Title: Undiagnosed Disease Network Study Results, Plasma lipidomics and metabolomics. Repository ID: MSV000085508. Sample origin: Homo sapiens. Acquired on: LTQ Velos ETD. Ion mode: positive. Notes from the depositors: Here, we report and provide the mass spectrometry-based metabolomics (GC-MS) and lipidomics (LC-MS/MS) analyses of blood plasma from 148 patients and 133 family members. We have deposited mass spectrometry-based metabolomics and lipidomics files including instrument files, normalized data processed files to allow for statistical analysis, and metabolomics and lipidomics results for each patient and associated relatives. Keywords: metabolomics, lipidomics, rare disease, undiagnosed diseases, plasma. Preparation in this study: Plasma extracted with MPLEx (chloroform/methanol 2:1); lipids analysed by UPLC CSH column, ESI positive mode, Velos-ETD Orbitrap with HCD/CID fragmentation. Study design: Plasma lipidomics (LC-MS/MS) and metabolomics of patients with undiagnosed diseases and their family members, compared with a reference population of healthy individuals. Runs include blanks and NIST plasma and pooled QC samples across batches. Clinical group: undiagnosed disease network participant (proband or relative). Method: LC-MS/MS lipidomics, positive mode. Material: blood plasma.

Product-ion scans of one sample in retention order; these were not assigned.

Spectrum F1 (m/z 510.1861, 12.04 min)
223.052; 101
224.055; 32
237.080; 1000
238.080; 342
239.076; 794
279.114; 26
313.095; 38
453.122; 55
454.127; 35
510.188; 50

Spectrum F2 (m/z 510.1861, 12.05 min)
223.099; 12
236.977; 166
237.953; 80
238.991; 180
313.097; 29
453.217; 48
454.030; 38
459.229; 14
460.985; 1000

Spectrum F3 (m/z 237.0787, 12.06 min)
89.027; 53
104.060; 1000
124.934; 187
152.953; 185
166.091; 92
171.067; 471
173.173; 233
175.038; 125
179.169; 335
219.166; 477

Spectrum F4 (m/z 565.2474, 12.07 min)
159.015; 13
215.142; 44
241.155; 42
243.095; 14
271.180; 101
279.082; 54
335.109; 197
453.196; 76
509.143; 1000

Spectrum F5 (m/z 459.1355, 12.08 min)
149.045; 45
163.061; 186
181.071; 35
221.085; 109
237.080; 1000
239.095; 31
281.052; 58
285.010; 34
299.062; 38
355.070; 110

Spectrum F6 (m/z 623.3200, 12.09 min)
147.117; 49
244.998; 42
295.109; 23
321.029; 24
377.093; 35
378.096; 36
433.155; 217
434.158; 384
435.160; 111
623.318; 1000

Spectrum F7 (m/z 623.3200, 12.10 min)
272.185; 112
336.157; 108
337.186; 99
433.146; 277
434.145; 480
435.170; 94
510.171; 311
511.181; 427
566.249; 425
567.215; 1000

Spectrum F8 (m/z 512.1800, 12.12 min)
237.080; 400
238.080; 292
239.076; 1000
240.077; 233
241.073; 225
313.096; 34
314.099; 16
315.095; 17
341.687; 13
459.120; 14

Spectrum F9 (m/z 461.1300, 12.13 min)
149.045; 71
163.061; 266
165.057; 89
221.085; 108
223.080; 84
237.080; 1000
238.080; 356
239.076; 810
283.048; 56
357.068; 179

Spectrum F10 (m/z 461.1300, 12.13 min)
162.974; 51
163.979; 16
164.988; 22
237.035; 940
238.054; 440
239.058; 1000
357.020; 31
443.123; 20

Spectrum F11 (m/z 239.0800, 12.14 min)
89.084; 316
123.149; 171
133.057; 312
165.126; 124
179.092; 430
181.103; 168
196.910; 124
203.182; 192
211.031; 195
221.131; 1000

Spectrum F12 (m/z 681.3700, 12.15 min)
262.277; 384
500.410; 258
596.075; 371
618.376; 294
621.325; 623
622.344; 1000
623.564; 263
645.450; 255
663.607; 654
664.427; 343
